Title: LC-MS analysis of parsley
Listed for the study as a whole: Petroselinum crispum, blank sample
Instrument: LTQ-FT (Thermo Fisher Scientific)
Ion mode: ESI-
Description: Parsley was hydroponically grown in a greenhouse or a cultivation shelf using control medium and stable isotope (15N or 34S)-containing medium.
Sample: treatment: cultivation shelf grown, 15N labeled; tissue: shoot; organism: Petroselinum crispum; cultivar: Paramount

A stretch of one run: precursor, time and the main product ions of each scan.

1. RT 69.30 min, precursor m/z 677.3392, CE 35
383.2036 [63%] 449.7059 [25%] 555.4128 [31%] 557.3957 [62%] 593.3387 [28%] 601.2518 [100%] 609.3133 [59%] 633.1210 [46%] 659.3505 [87%] 668.1796 [28%]

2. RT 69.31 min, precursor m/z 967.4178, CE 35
395.2599 [16%] 554.3142 [16%] 628.1180 [39%] 729.6746 [18%] 787.7288 [18%] 833.1526 [14%] 849.4742 [16%] 877.0034 [71%] 907.1865 [21%] 949.6218 [100%]

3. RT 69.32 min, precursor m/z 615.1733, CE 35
427.1401 [62%] 451.1744 [21%] 469.1630 [64%] 471.2135 [99%] 513.1017 [18%] 552.8844 [14%] 569.4197 [15%] 571.4104 [20%] 596.4559 [100%] 597.3787 [22%]

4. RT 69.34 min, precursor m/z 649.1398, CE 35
385.7892 [2%] 474.0698 [2%] 587.2932 [2%] 595.4026 [18%] 603.3625 [2%] 605.2637 [100%] 613.1530 [11%] 616.3959 [3%] 617.4305 [4%] 631.2266 [9%]

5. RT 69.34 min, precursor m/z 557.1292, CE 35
324.9905 [3%] 421.4297 [3%] 451.0918 [2%] 479.3665 [2%] 513.2864 [100%] 539.2465 [4%]

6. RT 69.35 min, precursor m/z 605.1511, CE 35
269.1294 [100%] 447.4674 [2%] 473.2039 [39%] 545.2739 [39%] 561.4212 [4%] 563.3721 [56%] 569.2405 [5%] 586.6265 [3%] 587.5261 [2%] 588.3331 [2%]

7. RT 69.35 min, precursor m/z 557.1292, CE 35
274.2245 [3%] 343.1500 [6%] 390.0511 [6%] 458.2596 [5%] 472.2703 [7%] 474.0963 [4%] 511.9377 [5%] 513.6853 [29%] 514.3554 [100%] 529.6113 [3%]

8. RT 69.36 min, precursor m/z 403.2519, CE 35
183.1237 [7%] 265.2129 [5%] 339.3782 [100%] 341.2613 [9%] 356.0176 [8%] 357.2095 [77%] 359.1494 [8%] 365.2721 [7%] 367.2664 [15%] 385.3048 [60%]

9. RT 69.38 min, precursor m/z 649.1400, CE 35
465.4074 [4%] 487.5172 [6%] 595.5645 [18%] 605.2370 [100%] 613.2568 [8%] 616.3085 [5%] 629.1597 [3%] 630.4074 [5%] 631.1329 [2%] 632.9196 [3%]

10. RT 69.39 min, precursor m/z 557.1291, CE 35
265.1617 [2%] 349.2179 [2%] 473.0284 [3%] 485.2687 [2%] 513.1512 [100%] 513.7809 [3%] 539.2186 [6%]

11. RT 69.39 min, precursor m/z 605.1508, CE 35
269.1203 [100%] 311.1024 [11%] 443.4000 [10%] 455.3052 [3%] 473.2769 [31%] 545.2699 [39%] 561.3915 [2%] 563.2311 [76%] 586.3297 [5%] 587.3666 [3%]

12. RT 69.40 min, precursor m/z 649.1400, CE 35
397.1861 [20%] 487.5085 [22%] 554.1334 [14%] 595.4325 [56%] 596.3510 [20%] 603.4191 [19%] 604.3678 [56%] 606.4250 [100%] 613.4146 [95%] 614.5202 [26%]
